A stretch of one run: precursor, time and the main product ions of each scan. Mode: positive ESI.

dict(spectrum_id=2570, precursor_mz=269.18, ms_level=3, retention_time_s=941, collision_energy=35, mz_array=[212.098, 213.187, 253.114], intensity_array=[297, 999, 134])

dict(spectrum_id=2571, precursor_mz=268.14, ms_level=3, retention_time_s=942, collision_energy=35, mz_array=[212.114, 252.065], intensity_array=[999, 51])

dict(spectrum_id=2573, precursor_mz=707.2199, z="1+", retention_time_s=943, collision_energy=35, mz_array=[365.158, 366.181], intensity_array=[999, 846])

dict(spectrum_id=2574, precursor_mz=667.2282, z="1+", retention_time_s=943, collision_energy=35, mz_array=[288.952, 324.088, 325.128, 343.231, 379.248, 384.986, 486.950, 504.981, 541.500, 547.059, 636.641, 648.923], intensity_array=[53, 176, 198, 114, 55, 49, 519, 61, 120, 46, 86, 999])

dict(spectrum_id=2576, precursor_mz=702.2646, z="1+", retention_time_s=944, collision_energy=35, mz_array=[495.055, 496.967, 667.172, 675.488], intensity_array=[579, 178, 999, 240])

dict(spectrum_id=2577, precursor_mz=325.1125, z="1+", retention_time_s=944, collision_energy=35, mz_array=[144.994, 162.997, 212.957, 268.181, 269.174, 289.011], intensity_array=[42, 44, 58, 851, 999, 77])

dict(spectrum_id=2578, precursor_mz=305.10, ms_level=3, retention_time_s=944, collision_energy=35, mz_array=[245.135, 287.197], intensity_array=[999, 60])

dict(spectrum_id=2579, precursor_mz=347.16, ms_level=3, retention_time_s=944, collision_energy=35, mz_array=[185.139, 203.067, 265.017, 317.232, 319.249, 329.417], intensity_array=[176, 999, 163, 365, 105, 84])

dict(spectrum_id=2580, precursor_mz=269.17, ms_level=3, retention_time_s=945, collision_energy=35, mz_array=[212.082, 213.148, 240.025, 253.078], intensity_array=[320, 999, 79, 49])

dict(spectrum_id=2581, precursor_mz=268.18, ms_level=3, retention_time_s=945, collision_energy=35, mz_array=[212.142], intensity_array=[999])

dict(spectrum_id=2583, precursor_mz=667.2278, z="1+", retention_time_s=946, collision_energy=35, mz_array=[324.880, 486.895, 505.038, 648.847, 649.673], intensity_array=[91, 348, 186, 999, 61])

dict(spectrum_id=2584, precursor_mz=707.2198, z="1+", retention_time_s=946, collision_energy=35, mz_array=[365.158, 366.256], intensity_array=[877, 999])

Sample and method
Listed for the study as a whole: food metagenome, blank sample
Acquired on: LTQ-FT (Thermo Fisher Scientific)
Sample: organism: food metagenome; food: Liquid milk
Title: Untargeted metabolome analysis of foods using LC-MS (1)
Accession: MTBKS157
